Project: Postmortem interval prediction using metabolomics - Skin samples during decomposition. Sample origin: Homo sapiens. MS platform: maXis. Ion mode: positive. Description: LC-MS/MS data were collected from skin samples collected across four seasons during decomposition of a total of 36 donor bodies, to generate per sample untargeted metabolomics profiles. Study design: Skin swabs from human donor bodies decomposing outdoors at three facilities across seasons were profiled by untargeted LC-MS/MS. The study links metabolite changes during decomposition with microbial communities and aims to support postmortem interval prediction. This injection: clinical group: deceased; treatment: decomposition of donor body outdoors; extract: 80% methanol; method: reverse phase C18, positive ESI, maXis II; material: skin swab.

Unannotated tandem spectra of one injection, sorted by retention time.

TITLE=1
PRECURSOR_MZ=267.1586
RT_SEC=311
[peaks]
MZ 98.965 | rel 59
MZ 105.066 | rel 41
MZ 125.096 | rel 100
MZ 147.118 | rel 41
MZ 151.046 | rel 39
MZ 205.203 | rel 40
MZ 209.120 | rel 40
MZ 231.169 | rel 37
MZ 249.170 | rel 58
MZ 249.221 | rel 45

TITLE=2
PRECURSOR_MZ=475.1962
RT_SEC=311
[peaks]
MZ 119.066 | rel 26
MZ 119.087 | rel 32
MZ 135.085 | rel 33
MZ 159.080 | rel 41
MZ 163.036 | rel 39
MZ 163.070 | rel 100
MZ 221.125 | rel 36
MZ 233.074 | rel 29
MZ 237.072 | rel 46
MZ 473.218 | rel 27

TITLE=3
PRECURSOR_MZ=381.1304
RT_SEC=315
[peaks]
MZ 125.099 | rel 11
MZ 147.122 | rel 13
MZ 176.992 | rel 12
MZ 195.012 | rel 18
MZ 237.079 | rel 14
MZ 240.120 | rel 11
MZ 325.116 | rel 11
MZ 361.195 | rel 11
MZ 362.261 | rel 14
MZ 381.126 | rel 100

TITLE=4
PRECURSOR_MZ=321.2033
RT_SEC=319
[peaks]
MZ 94.076 | rel 29
MZ 113.086 | rel 23
MZ 123.043 | rel 24
MZ 170.091 | rel 28
MZ 183.107 | rel 21
MZ 263.145 | rel 23
MZ 303.170 | rel 22
MZ 303.247 | rel 22
MZ 319.188 | rel 54
MZ 319.298 | rel 100

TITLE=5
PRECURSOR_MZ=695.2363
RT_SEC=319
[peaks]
MZ 321.119 | rel 7
MZ 336.225 | rel 7
MZ 337.107 | rel 31
MZ 381.058 | rel 8
MZ 381.126 | rel 100
MZ 381.174 | rel 6
MZ 382.135 | rel 30
MZ 383.157 | rel 8
MZ 693.340 | rel 8
MZ 693.438 | rel 14

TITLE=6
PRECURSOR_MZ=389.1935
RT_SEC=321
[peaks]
MZ 109.101 | rel 15
MZ 125.083 | rel 13
MZ 167.150 | rel 15
MZ 180.102 | rel 11
MZ 203.176 | rel 11
MZ 209.072 | rel 15
MZ 371.288 | rel 10
MZ 387.210 | rel 13
MZ 387.346 | rel 13
MZ 389.199 | rel 100

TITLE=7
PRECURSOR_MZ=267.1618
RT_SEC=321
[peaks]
MZ 151.082 | rel 44
MZ 167.074 | rel 78
MZ 179.949 | rel 53
MZ 187.059 | rel 78
MZ 249.141 | rel 100
MZ 251.199 | rel 39
MZ 251.243 | rel 83
MZ 265.258 | rel 44

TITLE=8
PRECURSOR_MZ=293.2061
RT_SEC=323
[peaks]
MZ 91.060 | rel 48
MZ 109.103 | rel 31
MZ 151.076 | rel 36
MZ 151.110 | rel 71
MZ 179.146 | rel 34
MZ 189.117 | rel 36
MZ 205.112 | rel 37
MZ 277.213 | rel 66
MZ 291.203 | rel 38
MZ 293.202 | rel 100

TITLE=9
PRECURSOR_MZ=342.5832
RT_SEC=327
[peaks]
MZ 105.035 | rel 61
MZ 149.060 | rel 33
MZ 163.076 | rel 100
MZ 164.078 | rel 17
MZ 212.989 | rel 6
MZ 265.017 | rel 6
MZ 282.989 | rel 5
MZ 283.018 | rel 19
MZ 283.034 | rel 19
MZ 284.041 | rel 6

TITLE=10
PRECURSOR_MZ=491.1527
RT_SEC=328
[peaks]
MZ 105.034 | rel 49
MZ 149.059 | rel 39
MZ 160.989 | rel 32
MZ 179.005 | rel 23
MZ 285.047 | rel 17
MZ 334.091 | rel 100
MZ 335.083 | rel 20
MZ 335.176 | rel 18
MZ 371.079 | rel 62
MZ 475.104 | rel 74

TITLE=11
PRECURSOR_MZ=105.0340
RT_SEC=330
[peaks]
MZ 104.573 | rel 7
MZ 104.999 | rel 16
MZ 105.034 | rel 100

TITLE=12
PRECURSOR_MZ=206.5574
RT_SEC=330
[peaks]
MZ 105.031 | rel 100
MZ 143.992 | rel 11
MZ 173.139 | rel 13
MZ 188.017 | rel 24
MZ 188.059 | rel 16
MZ 197.008 | rel 19
MZ 197.102 | rel 4

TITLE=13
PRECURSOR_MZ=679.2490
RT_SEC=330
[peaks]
MZ 337.103 | rel 54
MZ 338.075 | rel 4
MZ 338.107 | rel 10
MZ 363.085 | rel 2
MZ 363.124 | rel 3
MZ 365.132 | rel 100
MZ 366.136 | rel 19
MZ 367.150 | rel 5
MZ 367.196 | rel 2
MZ 677.409 | rel 2

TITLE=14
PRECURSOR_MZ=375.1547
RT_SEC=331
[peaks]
MZ 105.035 | rel 8
MZ 106.040 | rel 11
MZ 149.060 | rel 100
MZ 150.060 | rel 14
MZ 163.071 | rel 10
MZ 195.104 | rel 10
MZ 325.154 | rel 8
MZ 337.105 | rel 11
MZ 341.200 | rel 9
MZ 373.233 | rel 14

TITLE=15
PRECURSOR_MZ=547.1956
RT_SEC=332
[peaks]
MZ 233.077 | rel 14
MZ 275.142 | rel 2
MZ 335.229 | rel 2
MZ 337.103 | rel 100
MZ 338.064 | rel 6
MZ 338.105 | rel 20
MZ 339.104 | rel 5
MZ 529.292 | rel 2
MZ 544.318 | rel 3
MZ 545.292 | rel 3

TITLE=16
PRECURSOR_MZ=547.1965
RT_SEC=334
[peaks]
MZ 181.145 | rel 5
MZ 233.080 | rel 12
MZ 279.148 | rel 5
MZ 335.168 | rel 4
MZ 337.102 | rel 100
MZ 337.225 | rel 6
MZ 338.090 | rel 21
MZ 338.114 | rel 22
MZ 422.234 | rel 4
MZ 545.312 | rel 10

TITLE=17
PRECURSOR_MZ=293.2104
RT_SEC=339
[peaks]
MZ 104.056 | rel 11
MZ 107.085 | rel 11
MZ 145.105 | rel 11
MZ 151.112 | rel 21
MZ 193.100 | rel 15
MZ 221.089 | rel 11
MZ 267.055 | rel 12
MZ 275.140 | rel 11
MZ 277.216 | rel 11
MZ 293.208 | rel 100

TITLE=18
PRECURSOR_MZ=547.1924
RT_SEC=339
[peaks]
MZ 105.069 | rel 3
MZ 233.080 | rel 21
MZ 234.074 | rel 5
MZ 337.103 | rel 100
MZ 337.235 | rel 6
MZ 338.113 | rel 17
MZ 339.096 | rel 5
MZ 377.261 | rel 3
MZ 545.180 | rel 15
MZ 545.337 | rel 4

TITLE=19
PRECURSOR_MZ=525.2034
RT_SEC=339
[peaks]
MZ 99.080 | rel 8
MZ 105.035 | rel 17
MZ 157.101 | rel 8
MZ 163.073 | rel 9
MZ 213.108 | rel 8
MZ 261.112 | rel 18
MZ 263.155 | rel 7
MZ 305.099 | rel 16
MZ 403.169 | rel 12
MZ 525.209 | rel 100

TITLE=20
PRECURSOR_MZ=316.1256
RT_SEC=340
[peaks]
MZ 105.034 | rel 12
MZ 149.060 | rel 100
MZ 150.064 | rel 10
MZ 151.066 | rel 2
MZ 173.123 | rel 2
MZ 175.096 | rel 2
MZ 279.227 | rel 4
MZ 280.244 | rel 1
MZ 297.241 | rel 3
MZ 298.246 | rel 1

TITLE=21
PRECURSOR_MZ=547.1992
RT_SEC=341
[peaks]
MZ 171.105 | rel 3
MZ 193.038 | rel 4
MZ 233.047 | rel 6
MZ 233.081 | rel 10
MZ 234.077 | rel 4
MZ 255.244 | rel 3
MZ 337.105 | rel 100
MZ 338.108 | rel 23
MZ 545.270 | rel 5
MZ 545.356 | rel 19

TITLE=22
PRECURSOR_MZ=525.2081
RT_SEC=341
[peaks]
MZ 95.081 | rel 12
MZ 170.066 | rel 16
MZ 272.090 | rel 11
MZ 281.238 | rel 19
MZ 295.211 | rel 14
MZ 305.098 | rel 22
MZ 403.175 | rel 12
MZ 471.337 | rel 12
MZ 507.304 | rel 18
MZ 525.214 | rel 100

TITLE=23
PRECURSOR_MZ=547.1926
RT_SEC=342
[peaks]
MZ 149.057 | rel 3
MZ 233.032 | rel 2
MZ 233.074 | rel 10
MZ 234.082 | rel 3
MZ 286.171 | rel 3
MZ 337.105 | rel 100
MZ 338.101 | rel 16
MZ 339.101 | rel 4
MZ 453.303 | rel 2
MZ 545.367 | rel 13

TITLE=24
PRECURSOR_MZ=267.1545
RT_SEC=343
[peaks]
MZ 123.104 | rel 53
MZ 141.098 | rel 74
MZ 155.104 | rel 70
MZ 173.131 | rel 64
MZ 223.171 | rel 58
MZ 223.201 | rel 19
MZ 247.229 | rel 45
MZ 250.049 | rel 42
MZ 251.209 | rel 100
MZ 265.087 | rel 66

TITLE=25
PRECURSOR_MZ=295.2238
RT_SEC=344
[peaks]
MZ 95.040 | rel 31
MZ 97.064 | rel 28
MZ 175.096 | rel 32
MZ 194.107 | rel 27
MZ 196.159 | rel 30
MZ 249.192 | rel 42
MZ 277.222 | rel 42
MZ 279.206 | rel 28
MZ 279.234 | rel 58
MZ 295.222 | rel 100

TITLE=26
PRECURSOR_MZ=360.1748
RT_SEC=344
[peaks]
MZ 105.034 | rel 29
MZ 149.055 | rel 33
MZ 162.991 | rel 15
MZ 163.076 | rel 100
MZ 164.059 | rel 13
MZ 164.085 | rel 15
MZ 165.058 | rel 14
MZ 169.053 | rel 12
MZ 197.124 | rel 12
MZ 358.239 | rel 14

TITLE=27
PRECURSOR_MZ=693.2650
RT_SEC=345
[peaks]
MZ 337.100 | rel 6
MZ 349.206 | rel 4
MZ 351.025 | rel 4
MZ 351.117 | rel 81
MZ 352.115 | rel 21
MZ 353.127 | rel 4
MZ 365.137 | rel 100
MZ 366.143 | rel 22
MZ 367.147 | rel 4
MZ 380.251 | rel 4

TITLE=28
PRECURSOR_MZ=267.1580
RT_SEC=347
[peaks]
MZ 95.087 | rel 11
MZ 98.985 | rel 11
MZ 141.096 | rel 14
MZ 155.146 | rel 13
MZ 211.170 | rel 11
MZ 223.166 | rel 10
MZ 249.118 | rel 16
MZ 249.189 | rel 10
MZ 249.213 | rel 10
MZ 267.154 | rel 100

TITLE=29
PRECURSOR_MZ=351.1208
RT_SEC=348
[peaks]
MZ 189.115 | rel 72
MZ 211.065 | rel 72
MZ 211.186 | rel 79
MZ 231.756 | rel 70
MZ 233.081 | rel 76
MZ 272.221 | rel 72
MZ 279.233 | rel 100
MZ 331.177 | rel 96
MZ 335.241 | rel 90
MZ 349.170 | rel 97

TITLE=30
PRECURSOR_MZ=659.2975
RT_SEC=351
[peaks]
MZ 236.192 | rel 6
MZ 337.107 | rel 18
MZ 338.117 | rel 7
MZ 343.190 | rel 6
MZ 343.217 | rel 8
MZ 345.105 | rel 12
MZ 345.186 | rel 100
MZ 346.184 | rel 14
MZ 365.143 | rel 8
MZ 377.184 | rel 7

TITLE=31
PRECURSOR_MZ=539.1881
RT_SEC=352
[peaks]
MZ 109.064 | rel 13
MZ 163.157 | rel 12
MZ 165.081 | rel 11
MZ 169.042 | rel 12
MZ 366.226 | rel 13
MZ 417.146 | rel 11
MZ 507.358 | rel 12
MZ 519.318 | rel 17
MZ 537.345 | rel 14
MZ 539.181 | rel 100

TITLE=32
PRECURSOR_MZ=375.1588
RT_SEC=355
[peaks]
MZ 95.083 | rel 11
MZ 149.021 | rel 18
MZ 149.061 | rel 100
MZ 160.977 | rel 13
MZ 189.110 | rel 12
MZ 213.150 | rel 10
MZ 289.207 | rel 12
MZ 335.184 | rel 10
MZ 369.136 | rel 11
MZ 369.166 | rel 12

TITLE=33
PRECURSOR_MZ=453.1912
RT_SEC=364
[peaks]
MZ 105.035 | rel 100
MZ 105.070 | rel 56
MZ 106.036 | rel 67
MZ 109.105 | rel 45
MZ 151.117 | rel 49
MZ 157.060 | rel 54
MZ 163.131 | rel 42
MZ 199.069 | rel 61
MZ 215.017 | rel 43
MZ 416.343 | rel 46

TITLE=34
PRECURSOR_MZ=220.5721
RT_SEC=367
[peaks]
MZ 105.035 | rel 47
MZ 106.025 | rel 15
MZ 163.073 | rel 100
MZ 163.837 | rel 3
MZ 170.976 | rel 5
MZ 178.988 | rel 13
MZ 210.062 | rel 16
MZ 214.986 | rel 9
MZ 215.023 | rel 20

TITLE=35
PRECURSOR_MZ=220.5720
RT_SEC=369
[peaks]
MZ 105.035 | rel 100
MZ 162.963 | rel 11
MZ 163.028 | rel 8
MZ 163.076 | rel 98
MZ 164.091 | rel 17
MZ 197.001 | rel 7
MZ 215.024 | rel 14

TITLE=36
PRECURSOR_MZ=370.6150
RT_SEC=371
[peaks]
MZ 99.065 | rel 6
MZ 105.005 | rel 6
MZ 105.027 | rel 35
MZ 163.076 | rel 100
MZ 164.044 | rel 8
MZ 177.135 | rel 8
MZ 193.086 | rel 7
MZ 247.207 | rel 7
MZ 268.165 | rel 7
MZ 368.134 | rel 8

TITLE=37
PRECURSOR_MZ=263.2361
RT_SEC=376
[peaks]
MZ 93.053 | rel 9
MZ 95.087 | rel 7
MZ 106.077 | rel 7
MZ 119.087 | rel 6
MZ 161.133 | rel 10
MZ 235.255 | rel 7
MZ 245.220 | rel 12
MZ 246.238 | rel 11
MZ 258.130 | rel 6
MZ 263.233 | rel 100

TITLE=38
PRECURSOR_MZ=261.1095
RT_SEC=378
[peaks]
MZ 95.088 | rel 8
MZ 137.094 | rel 7
MZ 185.005 | rel 8
MZ 201.001 | rel 6
MZ 257.080 | rel 8
MZ 261.113 | rel 100

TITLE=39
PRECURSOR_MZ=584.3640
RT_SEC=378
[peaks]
MZ 121.063 | rel 31
MZ 133.086 | rel 83
MZ 175.093 | rel 34
MZ 177.110 | rel 100
MZ 209.118 | rel 34
MZ 247.195 | rel 26
MZ 254.150 | rel 36
MZ 291.233 | rel 69
MZ 407.191 | rel 44
MZ 451.225 | rel 29

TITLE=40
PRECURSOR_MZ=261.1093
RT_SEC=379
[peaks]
MZ 183.105 | rel 7
MZ 195.081 | rel 2
MZ 211.066 | rel 4
MZ 221.046 | rel 4
MZ 261.108 | rel 100

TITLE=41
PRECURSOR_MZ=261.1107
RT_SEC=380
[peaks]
MZ 148.977 | rel 9
MZ 175.146 | rel 10
MZ 191.088 | rel 6
MZ 192.118 | rel 7
MZ 261.111 | rel 100

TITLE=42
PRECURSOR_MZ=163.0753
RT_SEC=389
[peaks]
MZ 105.005 | rel 6
MZ 105.032 | rel 53
MZ 107.050 | rel 9
MZ 109.106 | rel 8
MZ 163.073 | rel 100

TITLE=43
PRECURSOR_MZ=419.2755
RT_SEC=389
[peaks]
MZ 95.070 | rel 3
MZ 99.120 | rel 3
MZ 105.036 | rel 5
MZ 125.141 | rel 4
MZ 163.073 | rel 21
MZ 215.025 | rel 3
MZ 239.143 | rel 3
MZ 239.166 | rel 4
MZ 365.170 | rel 5
MZ 419.277 | rel 100

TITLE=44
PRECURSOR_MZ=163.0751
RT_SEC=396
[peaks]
MZ 105.032 | rel 27
MZ 106.038 | rel 10
MZ 163.072 | rel 100

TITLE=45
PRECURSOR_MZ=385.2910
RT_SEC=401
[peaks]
MZ 89.057 | rel 7
MZ 133.077 | rel 6
MZ 177.122 | rel 11
MZ 197.128 | rel 10
MZ 233.066 | rel 8
MZ 239.097 | rel 7
MZ 255.083 | rel 7
MZ 281.231 | rel 8
MZ 383.264 | rel 7
MZ 385.288 | rel 100

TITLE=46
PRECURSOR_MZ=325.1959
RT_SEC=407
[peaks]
MZ 133.077 | rel 16
MZ 191.094 | rel 13
MZ 192.955 | rel 13
MZ 227.102 | rel 7
MZ 257.150 | rel 14
MZ 305.281 | rel 16
MZ 306.250 | rel 12
MZ 307.211 | rel 13
MZ 323.254 | rel 9
MZ 325.194 | rel 100

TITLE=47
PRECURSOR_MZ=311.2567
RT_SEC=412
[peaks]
MZ 199.064 | rel 6
MZ 207.167 | rel 6
MZ 217.144 | rel 5
MZ 219.181 | rel 6
MZ 223.117 | rel 5
MZ 259.225 | rel 6
MZ 268.295 | rel 7
MZ 285.037 | rel 8
MZ 294.246 | rel 8
MZ 311.254 | rel 100

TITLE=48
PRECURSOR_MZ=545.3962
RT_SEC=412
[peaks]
MZ 159.030 | rel 3
MZ 189.116 | rel 3
MZ 233.078 | rel 7
MZ 337.101 | rel 16
MZ 375.168 | rel 6
MZ 431.213 | rel 10
MZ 487.306 | rel 10
MZ 488.316 | rel 5
MZ 543.343 | rel 4
MZ 545.401 | rel 100

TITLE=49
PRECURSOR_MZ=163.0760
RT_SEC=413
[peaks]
MZ 105.036 | rel 86
MZ 106.863 | rel 14
MZ 163.078 | rel 100

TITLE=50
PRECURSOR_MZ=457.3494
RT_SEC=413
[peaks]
MZ 207.173 | rel 12
MZ 229.155 | rel 6
MZ 233.146 | rel 9
MZ 243.171 | rel 4
MZ 248.173 | rel 4
MZ 327.143 | rel 4
MZ 437.339 | rel 4
MZ 439.361 | rel 4
MZ 455.352 | rel 19
MZ 457.349 | rel 100

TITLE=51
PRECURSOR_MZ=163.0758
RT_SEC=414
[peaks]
MZ 105.034 | rel 16
MZ 106.968 | rel 4
MZ 116.965 | rel 11
MZ 163.072 | rel 100

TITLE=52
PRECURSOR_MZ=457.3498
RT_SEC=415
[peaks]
MZ 151.042 | rel 4
MZ 189.165 | rel 6
MZ 207.171 | rel 11
MZ 229.160 | rel 10
MZ 231.175 | rel 4
MZ 437.330 | rel 10
MZ 442.330 | rel 4
MZ 455.304 | rel 13
MZ 455.345 | rel 18
MZ 457.349 | rel 100

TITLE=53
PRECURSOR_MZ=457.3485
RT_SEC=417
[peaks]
MZ 151.156 | rel 3
MZ 211.150 | rel 2
MZ 235.067 | rel 2
MZ 275.188 | rel 3
MZ 329.165 | rel 2
MZ 440.349 | rel 3
MZ 441.322 | rel 3
MZ 455.328 | rel 4
MZ 455.357 | rel 4
MZ 457.347 | rel 100

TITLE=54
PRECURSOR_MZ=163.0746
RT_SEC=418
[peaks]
MZ 105.035 | rel 40
MZ 163.076 | rel 100

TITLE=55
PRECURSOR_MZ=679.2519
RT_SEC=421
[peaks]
MZ 337.105 | rel 52
MZ 338.104 | rel 6
MZ 339.109 | rel 3
MZ 365.135 | rel 100
MZ 366.136 | rel 32
MZ 367.131 | rel 4
MZ 677.294 | rel 3
MZ 677.326 | rel 2
MZ 677.479 | rel 71
MZ 679.249 | rel 2

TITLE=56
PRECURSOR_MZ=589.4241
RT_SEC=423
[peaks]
MZ 95.085 | rel 2
MZ 163.105 | rel 2
MZ 209.110 | rel 2
MZ 309.158 | rel 2
MZ 409.342 | rel 26
MZ 410.345 | rel 7
MZ 411.352 | rel 4
MZ 413.341 | rel 2
MZ 587.404 | rel 2
MZ 589.429 | rel 100

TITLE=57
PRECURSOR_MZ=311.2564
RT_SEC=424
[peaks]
MZ 98.960 | rel 9
MZ 149.137 | rel 10
MZ 181.083 | rel 15
MZ 183.059 | rel 8
MZ 207.214 | rel 8
MZ 211.161 | rel 10
MZ 241.218 | rel 10
MZ 275.210 | rel 11
MZ 293.272 | rel 9
MZ 311.254 | rel 100

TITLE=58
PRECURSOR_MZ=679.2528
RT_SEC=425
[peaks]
MZ 243.083 | rel 2
MZ 337.024 | rel 2
MZ 337.103 | rel 49
MZ 338.108 | rel 6
MZ 365.135 | rel 100
MZ 366.138 | rel 16
MZ 367.130 | rel 3
MZ 445.232 | rel 2
MZ 677.414 | rel 4
MZ 677.485 | rel 7

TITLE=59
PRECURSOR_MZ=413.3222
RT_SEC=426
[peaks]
MZ 109.103 | rel 5
MZ 179.176 | rel 5
MZ 191.152 | rel 6
MZ 205.201 | rel 4
MZ 211.063 | rel 5
MZ 239.174 | rel 4
MZ 277.159 | rel 6
MZ 360.257 | rel 5
MZ 411.363 | rel 62
MZ 413.318 | rel 100

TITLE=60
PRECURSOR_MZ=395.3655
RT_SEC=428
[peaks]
MZ 105.073 | rel 9
MZ 111.112 | rel 11
MZ 131.086 | rel 9
MZ 133.107 | rel 11
MZ 145.104 | rel 16
MZ 147.112 | rel 13
MZ 159.118 | rel 13
MZ 199.155 | rel 13
MZ 213.153 | rel 11
MZ 395.362 | rel 100

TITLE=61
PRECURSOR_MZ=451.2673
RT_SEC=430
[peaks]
MZ 137.050 | rel 47
MZ 150.105 | rel 48
MZ 221.123 | rel 55
MZ 239.130 | rel 77
MZ 431.327 | rel 52
MZ 433.366 | rel 53
MZ 435.306 | rel 49
MZ 435.369 | rel 100
MZ 436.390 | rel 73
MZ 449.331 | rel 68

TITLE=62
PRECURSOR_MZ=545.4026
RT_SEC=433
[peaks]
MZ 95.080 | rel 6
MZ 215.180 | rel 7
MZ 234.069 | rel 7
MZ 311.174 | rel 7
MZ 337.101 | rel 44
MZ 338.105 | rel 10
MZ 365.134 | rel 6
MZ 485.165 | rel 6
MZ 543.369 | rel 9
MZ 545.401 | rel 100

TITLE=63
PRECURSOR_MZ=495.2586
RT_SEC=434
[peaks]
MZ 89.062 | rel 4
MZ 135.069 | rel 4
MZ 293.181 | rel 4
MZ 311.206 | rel 4
MZ 327.080 | rel 4
MZ 383.129 | rel 11
MZ 439.193 | rel 23
MZ 440.203 | rel 4
MZ 493.332 | rel 11
MZ 495.257 | rel 100

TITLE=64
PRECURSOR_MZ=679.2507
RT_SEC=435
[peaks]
MZ 243.094 | rel 2
MZ 337.013 | rel 2
MZ 337.105 | rel 56
MZ 338.110 | rel 11
MZ 365.074 | rel 7
MZ 365.134 | rel 100
MZ 366.141 | rel 20
MZ 367.140 | rel 4
MZ 677.358 | rel 2
MZ 677.484 | rel 47

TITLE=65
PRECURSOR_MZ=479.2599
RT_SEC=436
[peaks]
MZ 105.076 | rel 79
MZ 108.080 | rel 80
MZ 160.988 | rel 83
MZ 198.140 | rel 79
MZ 202.129 | rel 87
MZ 279.065 | rel 79
MZ 379.413 | rel 88
MZ 403.253 | rel 87
MZ 477.207 | rel 98
MZ 477.341 | rel 100

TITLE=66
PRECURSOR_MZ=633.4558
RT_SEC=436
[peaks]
MZ 181.114 | rel 3
MZ 201.122 | rel 3
MZ 307.264 | rel 9
MZ 327.174 | rel 3
MZ 337.098 | rel 6
MZ 354.321 | rel 4
MZ 431.323 | rel 4
MZ 631.322 | rel 4
MZ 631.404 | rel 13
MZ 633.455 | rel 100

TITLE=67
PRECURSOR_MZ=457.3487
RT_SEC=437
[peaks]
MZ 163.153 | rel 6
MZ 271.140 | rel 6
MZ 421.351 | rel 14
MZ 422.326 | rel 7
MZ 439.280 | rel 8
MZ 439.348 | rel 10
MZ 440.366 | rel 6
MZ 441.351 | rel 7
MZ 455.233 | rel 8
MZ 455.347 | rel 100

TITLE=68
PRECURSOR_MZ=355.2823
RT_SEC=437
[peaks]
MZ 95.087 | rel 100
MZ 135.069 | rel 70
MZ 150.138 | rel 70
MZ 152.153 | rel 57
MZ 197.018 | rel 69
MZ 233.205 | rel 81
MZ 254.303 | rel 58
MZ 308.309 | rel 76
MZ 331.257 | rel 56
MZ 331.314 | rel 97

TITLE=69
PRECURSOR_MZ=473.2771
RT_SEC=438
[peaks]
MZ 113.024 | rel 43
MZ 191.183 | rel 69
MZ 231.011 | rel 68
MZ 259.081 | rel 45
MZ 287.081 | rel 61
MZ 315.145 | rel 95
MZ 343.143 | rel 42
MZ 371.201 | rel 79
MZ 417.207 | rel 59
MZ 471.324 | rel 100

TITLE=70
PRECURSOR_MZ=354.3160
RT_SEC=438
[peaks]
MZ 93.072 | rel 41
MZ 163.107 | rel 100
MZ 164.125 | rel 38
MZ 186.092 | rel 50
MZ 215.024 | rel 37
MZ 219.179 | rel 63
MZ 260.217 | rel 32
MZ 284.999 | rel 48
MZ 319.300 | rel 41
MZ 331.234 | rel 68

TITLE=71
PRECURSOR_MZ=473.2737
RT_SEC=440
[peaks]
MZ 159.004 | rel 19
MZ 217.147 | rel 27
MZ 261.106 | rel 32
MZ 315.140 | rel 22
MZ 317.164 | rel 32
MZ 343.153 | rel 24
MZ 373.219 | rel 48
MZ 471.249 | rel 19
MZ 471.329 | rel 100
MZ 473.275 | rel 18

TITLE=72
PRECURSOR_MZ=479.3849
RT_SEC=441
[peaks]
MZ 133.085 | rel 31
MZ 141.075 | rel 25
MZ 243.267 | rel 25
MZ 443.346 | rel 100
MZ 444.361 | rel 31
MZ 459.351 | rel 28
MZ 461.351 | rel 53
MZ 461.374 | rel 59
MZ 462.368 | rel 52
MZ 463.370 | rel 28

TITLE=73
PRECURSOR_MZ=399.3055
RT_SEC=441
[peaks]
MZ 85.100 | rel 15
MZ 133.104 | rel 18
MZ 163.066 | rel 15
MZ 225.169 | rel 14
MZ 245.205 | rel 20
MZ 311.310 | rel 14
MZ 379.318 | rel 14
MZ 383.325 | rel 14
MZ 397.300 | rel 47
MZ 399.310 | rel 100

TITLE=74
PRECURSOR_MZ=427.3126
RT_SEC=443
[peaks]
MZ 91.053 | rel 39
MZ 105.074 | rel 40
MZ 145.090 | rel 40
MZ 218.135 | rel 39
MZ 237.172 | rel 37
MZ 259.111 | rel 38
MZ 379.329 | rel 51
MZ 401.347 | rel 39
MZ 411.348 | rel 69
MZ 425.334 | rel 100

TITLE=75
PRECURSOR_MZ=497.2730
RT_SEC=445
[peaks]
MZ 110.059 | rel 11
MZ 233.157 | rel 10
MZ 277.223 | rel 18
MZ 278.218 | rel 22
MZ 295.226 | rel 15
MZ 385.139 | rel 13
MZ 441.198 | rel 29
MZ 479.343 | rel 11
MZ 495.248 | rel 12
MZ 497.269 | rel 100

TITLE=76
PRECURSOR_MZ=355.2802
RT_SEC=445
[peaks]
MZ 107.084 | rel 13
MZ 146.962 | rel 15
MZ 179.074 | rel 11
MZ 191.191 | rel 11
MZ 212.203 | rel 11
MZ 319.266 | rel 11
MZ 331.283 | rel 14
MZ 331.311 | rel 15
MZ 349.299 | rel 11
MZ 355.276 | rel 100

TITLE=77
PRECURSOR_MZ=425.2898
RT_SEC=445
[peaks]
MZ 95.088 | rel 26
MZ 139.117 | rel 27
MZ 180.980 | rel 42
MZ 190.107 | rel 16
MZ 206.167 | rel 18
MZ 279.205 | rel 30
MZ 285.281 | rel 22
MZ 310.823 | rel 17
MZ 367.130 | rel 21
MZ 425.286 | rel 100

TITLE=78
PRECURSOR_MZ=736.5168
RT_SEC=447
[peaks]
MZ 113.099 | rel 13
MZ 337.106 | rel 17
MZ 538.460 | rel 15
MZ 556.443 | rel 50
MZ 557.452 | rel 13
MZ 574.422 | rel 49
MZ 574.470 | rel 100
MZ 575.447 | rel 33
MZ 576.451 | rel 13
MZ 703.051 | rel 14

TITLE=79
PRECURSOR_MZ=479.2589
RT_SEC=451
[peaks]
MZ 129.125 | rel 5
MZ 233.160 | rel 5
MZ 291.295 | rel 7
MZ 367.126 | rel 10
MZ 367.326 | rel 6
MZ 423.196 | rel 16
MZ 425.199 | rel 6
MZ 460.328 | rel 5
MZ 477.322 | rel 7
MZ 479.266 | rel 100

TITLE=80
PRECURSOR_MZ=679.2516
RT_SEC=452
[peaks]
MZ 337.105 | rel 42
MZ 338.038 | rel 2
MZ 338.078 | rel 4
MZ 338.107 | rel 10
MZ 365.052 | rel 5
MZ 365.134 | rel 100
MZ 366.050 | rel 3
MZ 366.141 | rel 29
MZ 367.146 | rel 2
MZ 676.458 | rel 3

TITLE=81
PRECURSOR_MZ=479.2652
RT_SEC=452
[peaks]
MZ 181.068 | rel 23
MZ 205.154 | rel 25
MZ 282.215 | rel 23
MZ 399.302 | rel 22
MZ 413.336 | rel 26
MZ 443.332 | rel 31
MZ 443.352 | rel 28
MZ 461.370 | rel 34
MZ 477.368 | rel 54
MZ 479.259 | rel 100

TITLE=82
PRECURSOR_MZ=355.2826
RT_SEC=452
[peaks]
MZ 101.037 | rel 11
MZ 117.074 | rel 12
MZ 159.112 | rel 11
MZ 177.155 | rel 11
MZ 195.204 | rel 14
MZ 313.292 | rel 14
MZ 314.267 | rel 13
MZ 331.279 | rel 23
MZ 332.307 | rel 14
MZ 355.279 | rel 100

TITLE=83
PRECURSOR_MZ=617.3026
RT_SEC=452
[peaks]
MZ 149.058 | rel 66
MZ 179.070 | rel 100
MZ 213.074 | rel 56
MZ 213.143 | rel 52
MZ 315.104 | rel 56
MZ 337.109 | rel 64
MZ 371.217 | rel 67
MZ 597.400 | rel 62
MZ 615.377 | rel 79
MZ 615.430 | rel 75

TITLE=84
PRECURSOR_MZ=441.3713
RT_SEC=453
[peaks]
MZ 137.095 | rel 43
MZ 161.097 | rel 41
MZ 189.167 | rel 53
MZ 201.166 | rel 47
MZ 221.114 | rel 48
MZ 231.183 | rel 45
MZ 327.257 | rel 40
MZ 405.341 | rel 100
MZ 423.361 | rel 96
MZ 439.337 | rel 41

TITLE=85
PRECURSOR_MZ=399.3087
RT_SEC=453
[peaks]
MZ 85.104 | rel 19
MZ 123.116 | rel 20
MZ 126.066 | rel 15
MZ 137.132 | rel 19
MZ 172.116 | rel 21
MZ 176.118 | rel 17
MZ 185.052 | rel 18
MZ 275.254 | rel 16
MZ 397.296 | rel 17
MZ 399.305 | rel 100

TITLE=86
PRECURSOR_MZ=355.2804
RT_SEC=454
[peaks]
MZ 107.087 | rel 11
MZ 115.060 | rel 9
MZ 164.153 | rel 10
MZ 245.100 | rel 9
MZ 313.292 | rel 11
MZ 331.291 | rel 16
MZ 331.325 | rel 9
MZ 332.313 | rel 9
MZ 339.305 | rel 9
MZ 355.280 | rel 100

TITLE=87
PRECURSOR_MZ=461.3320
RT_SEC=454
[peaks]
MZ 99.086 | rel 30
MZ 109.064 | rel 36
MZ 175.113 | rel 42
MZ 201.078 | rel 29
MZ 211.143 | rel 34
MZ 233.217 | rel 28
MZ 239.147 | rel 28
MZ 273.182 | rel 28
MZ 443.300 | rel 100
MZ 444.315 | rel 36

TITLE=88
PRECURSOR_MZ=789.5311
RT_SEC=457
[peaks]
MZ 184.072 | rel 6
MZ 337.086 | rel 4
MZ 337.105 | rel 4
MZ 365.122 | rel 4
MZ 365.148 | rel 4
MZ 445.215 | rel 5
MZ 551.316 | rel 4
MZ 769.529 | rel 4
MZ 787.479 | rel 5
MZ 789.537 | rel 100

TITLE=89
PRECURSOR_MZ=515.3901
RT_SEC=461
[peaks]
MZ 95.082 | rel 15
MZ 107.068 | rel 15
MZ 127.154 | rel 17
MZ 164.086 | rel 13
MZ 195.090 | rel 12
MZ 218.170 | rel 16
MZ 325.206 | rel 18
MZ 501.374 | rel 17
MZ 513.324 | rel 16
MZ 515.397 | rel 100

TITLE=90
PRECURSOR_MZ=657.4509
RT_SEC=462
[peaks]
MZ 216.273 | rel 7
MZ 223.201 | rel 8
MZ 227.128 | rel 7
MZ 261.094 | rel 7
MZ 299.143 | rel 7
MZ 306.127 | rel 7
MZ 343.193 | rel 8
MZ 370.228 | rel 8
MZ 468.350 | rel 8
MZ 657.442 | rel 100

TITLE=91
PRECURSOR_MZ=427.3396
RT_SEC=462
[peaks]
MZ 119.071 | rel 3
MZ 120.084 | rel 3
MZ 201.123 | rel 4
MZ 225.145 | rel 3
MZ 245.192 | rel 3
MZ 350.236 | rel 3
MZ 384.311 | rel 3
MZ 407.340 | rel 3
MZ 425.312 | rel 5
MZ 427.337 | rel 100

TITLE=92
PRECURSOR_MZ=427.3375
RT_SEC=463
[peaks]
MZ 105.071 | rel 13
MZ 153.089 | rel 12
MZ 159.091 | rel 11
MZ 175.151 | rel 13
MZ 215.178 | rel 10
MZ 266.161 | rel 11
MZ 408.339 | rel 14
MZ 425.269 | rel 14
MZ 425.318 | rel 16
MZ 427.334 | rel 100

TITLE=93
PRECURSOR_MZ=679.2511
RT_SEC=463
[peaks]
MZ 309.281 | rel 5
MZ 337.105 | rel 62
MZ 338.091 | rel 7
MZ 365.133 | rel 100
MZ 366.139 | rel 28
MZ 367.139 | rel 5
MZ 395.344 | rel 6
MZ 447.290 | rel 4
MZ 677.425 | rel 4
MZ 677.462 | rel 9

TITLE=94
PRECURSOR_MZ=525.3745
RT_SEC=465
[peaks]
MZ 149.067 | rel 2
MZ 194.119 | rel 2
MZ 211.090 | rel 3
MZ 297.265 | rel 2
MZ 299.180 | rel 4
MZ 377.240 | rel 2
MZ 509.364 | rel 2
MZ 523.262 | rel 2
MZ 523.348 | rel 13
MZ 525.373 | rel 100

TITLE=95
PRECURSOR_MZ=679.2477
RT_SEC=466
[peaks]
MZ 189.078 | rel 4
MZ 228.054 | rel 5
MZ 238.126 | rel 5
MZ 337.101 | rel 41
MZ 338.111 | rel 9
MZ 365.134 | rel 100
MZ 366.123 | rel 21
MZ 367.145 | rel 5
MZ 479.392 | rel 5
MZ 677.462 | rel 8

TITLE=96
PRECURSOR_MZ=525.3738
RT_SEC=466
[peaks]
MZ 175.150 | rel 18
MZ 183.118 | rel 15
MZ 203.145 | rel 16
MZ 210.083 | rel 16
MZ 283.199 | rel 16
MZ 309.257 | rel 17
MZ 523.246 | rel 21
MZ 523.307 | rel 46
MZ 523.358 | rel 100
MZ 525.366 | rel 98

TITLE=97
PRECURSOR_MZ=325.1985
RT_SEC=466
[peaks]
MZ 135.115 | rel 12
MZ 171.132 | rel 10
MZ 227.168 | rel 17
MZ 247.239 | rel 11
MZ 283.233 | rel 11
MZ 283.356 | rel 10
MZ 284.293 | rel 100
MZ 285.294 | rel 20
MZ 293.235 | rel 10
MZ 325.195 | rel 84

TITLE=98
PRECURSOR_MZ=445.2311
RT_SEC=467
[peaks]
MZ 247.168 | rel 25
MZ 308.261 | rel 22
MZ 315.101 | rel 34
MZ 333.090 | rel 28
MZ 345.188 | rel 33
MZ 405.255 | rel 22
MZ 429.361 | rel 23
MZ 443.335 | rel 93
MZ 443.391 | rel 26
MZ 445.233 | rel 100

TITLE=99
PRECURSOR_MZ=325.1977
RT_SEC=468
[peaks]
MZ 85.102 | rel 13
MZ 135.108 | rel 18
MZ 137.130 | rel 12
MZ 139.116 | rel 15
MZ 174.998 | rel 12
MZ 190.122 | rel 15
MZ 269.127 | rel 12
MZ 281.284 | rel 12
MZ 284.302 | rel 18
MZ 325.193 | rel 100

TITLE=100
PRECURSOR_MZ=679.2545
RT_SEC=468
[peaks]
MZ 101.099 | rel 6
MZ 157.125 | rel 6
MZ 233.173 | rel 7
MZ 337.102 | rel 60
MZ 338.100 | rel 7
MZ 365.134 | rel 100
MZ 366.149 | rel 27
MZ 367.133 | rel 5
MZ 617.268 | rel 6
MZ 677.425 | rel 6

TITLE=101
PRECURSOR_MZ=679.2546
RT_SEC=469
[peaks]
MZ 186.118 | rel 6
MZ 203.064 | rel 5
MZ 211.075 | rel 7
MZ 233.168 | rel 5
MZ 337.098 | rel 54
MZ 338.091 | rel 13
MZ 365.133 | rel 100
MZ 366.137 | rel 33
MZ 676.472 | rel 5
MZ 677.487 | rel 12

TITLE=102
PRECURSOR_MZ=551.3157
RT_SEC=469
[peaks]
MZ 171.080 | rel 11
MZ 225.174 | rel 9
MZ 283.232 | rel 9
MZ 305.211 | rel 10
MZ 365.111 | rel 11
MZ 449.262 | rel 13
MZ 453.250 | rel 10
MZ 495.239 | rel 13
MZ 549.371 | rel 13
MZ 551.319 | rel 100

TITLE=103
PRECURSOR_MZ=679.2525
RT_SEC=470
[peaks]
MZ 233.099 | rel 7
MZ 337.105 | rel 64
MZ 338.103 | rel 15
MZ 339.119 | rel 9
MZ 349.067 | rel 8
MZ 365.074 | rel 11
MZ 365.131 | rel 100
MZ 366.140 | rel 33
MZ 367.140 | rel 8
MZ 676.443 | rel 9

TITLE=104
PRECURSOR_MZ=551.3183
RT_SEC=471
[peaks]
MZ 244.205 | rel 6
MZ 251.118 | rel 5
MZ 321.161 | rel 7
MZ 421.201 | rel 8
MZ 451.271 | rel 11
MZ 479.277 | rel 5
MZ 549.275 | rel 6
MZ 549.308 | rel 7
MZ 549.386 | rel 8
MZ 551.311 | rel 100

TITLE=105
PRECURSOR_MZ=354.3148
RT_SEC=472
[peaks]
MZ 109.090 | rel 55
MZ 111.111 | rel 97
MZ 165.120 | rel 73
MZ 241.211 | rel 67
MZ 265.257 | rel 68
MZ 279.231 | rel 96
MZ 293.278 | rel 44
MZ 317.262 | rel 53
MZ 331.317 | rel 47
MZ 335.315 | rel 100

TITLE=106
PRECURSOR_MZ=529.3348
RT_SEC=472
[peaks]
MZ 227.090 | rel 20
MZ 251.059 | rel 100
MZ 252.053 | rel 21
MZ 269.064 | rel 93
MZ 270.061 | rel 20
MZ 325.124 | rel 81
MZ 381.191 | rel 48
MZ 382.195 | rel 28
MZ 455.255 | rel 25
MZ 509.392 | rel 19

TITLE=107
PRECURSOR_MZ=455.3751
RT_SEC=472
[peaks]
MZ 105.074 | rel 84
MZ 125.129 | rel 66
MZ 159.120 | rel 56
MZ 175.152 | rel 64
MZ 230.113 | rel 62
MZ 365.338 | rel 55
MZ 419.382 | rel 100
MZ 436.349 | rel 55
MZ 453.301 | rel 59
MZ 453.359 | rel 82

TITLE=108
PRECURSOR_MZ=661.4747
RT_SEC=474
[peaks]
MZ 99.048 | rel 18
MZ 99.084 | rel 18
MZ 117.063 | rel 24
MZ 175.137 | rel 19
MZ 223.143 | rel 17
MZ 234.124 | rel 17
MZ 365.155 | rel 25
MZ 442.334 | rel 17
MZ 659.365 | rel 22
MZ 661.478 | rel 100

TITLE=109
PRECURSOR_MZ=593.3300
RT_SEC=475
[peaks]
MZ 171.105 | rel 36
MZ 181.092 | rel 40
MZ 210.177 | rel 48
MZ 295.179 | rel 35
MZ 369.110 | rel 37
MZ 537.219 | rel 39
MZ 537.286 | rel 35
MZ 591.322 | rel 100
MZ 591.406 | rel 43
MZ 591.464 | rel 44

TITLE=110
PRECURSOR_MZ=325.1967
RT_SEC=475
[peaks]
MZ 111.082 | rel 12
MZ 111.109 | rel 9
MZ 149.127 | rel 13
MZ 223.054 | rel 11
MZ 269.130 | rel 9
MZ 305.328 | rel 11
MZ 309.194 | rel 13
MZ 317.697 | rel 10
MZ 323.264 | rel 9
MZ 325.194 | rel 100

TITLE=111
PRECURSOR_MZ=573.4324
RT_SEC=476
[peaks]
MZ 261.123 | rel 6
MZ 293.176 | rel 5
MZ 337.104 | rel 8
MZ 366.137 | rel 5
MZ 369.304 | rel 5
MZ 503.348 | rel 5
MZ 570.407 | rel 7
MZ 570.449 | rel 9
MZ 571.407 | rel 5
MZ 573.425 | rel 100

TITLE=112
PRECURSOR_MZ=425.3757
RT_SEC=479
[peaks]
MZ 95.086 | rel 53
MZ 135.122 | rel 100
MZ 161.076 | rel 58
MZ 180.959 | rel 75
MZ 187.095 | rel 64
MZ 193.134 | rel 61
MZ 205.198 | rel 78
MZ 228.190 | rel 68
MZ 313.228 | rel 62
MZ 409.335 | rel 78

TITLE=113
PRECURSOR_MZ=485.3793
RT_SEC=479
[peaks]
MZ 107.031 | rel 3
MZ 157.083 | rel 2
MZ 173.086 | rel 3
MZ 298.279 | rel 2
MZ 313.277 | rel 4
MZ 326.235 | rel 2
MZ 330.036 | rel 2
MZ 411.130 | rel 2
MZ 469.336 | rel 2
MZ 485.383 | rel 100

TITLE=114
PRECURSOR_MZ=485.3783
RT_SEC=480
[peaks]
MZ 97.068 | rel 78
MZ 112.081 | rel 73
MZ 208.136 | rel 70
MZ 226.116 | rel 60
MZ 264.234 | rel 62
MZ 327.277 | rel 100
MZ 467.388 | rel 82
MZ 482.419 | rel 63
MZ 483.339 | rel 90
MZ 483.397 | rel 69

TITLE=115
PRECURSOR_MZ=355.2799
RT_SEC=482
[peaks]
MZ 117.078 | rel 35
MZ 135.117 | rel 35
MZ 169.130 | rel 60
MZ 251.274 | rel 33
MZ 331.267 | rel 60
MZ 331.290 | rel 72
MZ 353.177 | rel 53
MZ 353.274 | rel 47
MZ 353.300 | rel 38
MZ 355.281 | rel 100

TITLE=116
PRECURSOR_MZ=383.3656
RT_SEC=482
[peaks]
MZ 97.104 | rel 20
MZ 109.099 | rel 21
MZ 121.106 | rel 24
MZ 161.136 | rel 24
MZ 163.151 | rel 26
MZ 213.164 | rel 21
MZ 315.236 | rel 19
MZ 332.263 | rel 21
MZ 381.321 | rel 27
MZ 383.367 | rel 100

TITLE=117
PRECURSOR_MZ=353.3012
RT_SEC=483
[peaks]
MZ 125.116 | rel 43
MZ 162.141 | rel 32
MZ 191.182 | rel 41
MZ 255.212 | rel 27
MZ 295.321 | rel 45
MZ 313.291 | rel 53
MZ 313.308 | rel 58
MZ 314.773 | rel 42
MZ 335.331 | rel 44
MZ 353.300 | rel 100

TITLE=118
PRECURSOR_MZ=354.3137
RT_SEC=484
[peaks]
MZ 117.068 | rel 100
MZ 121.070 | rel 55
MZ 177.142 | rel 49
MZ 222.224 | rel 45
MZ 309.266 | rel 34
MZ 317.307 | rel 51
MZ 331.291 | rel 46
MZ 332.307 | rel 75
MZ 337.266 | rel 36
MZ 354.317 | rel 98
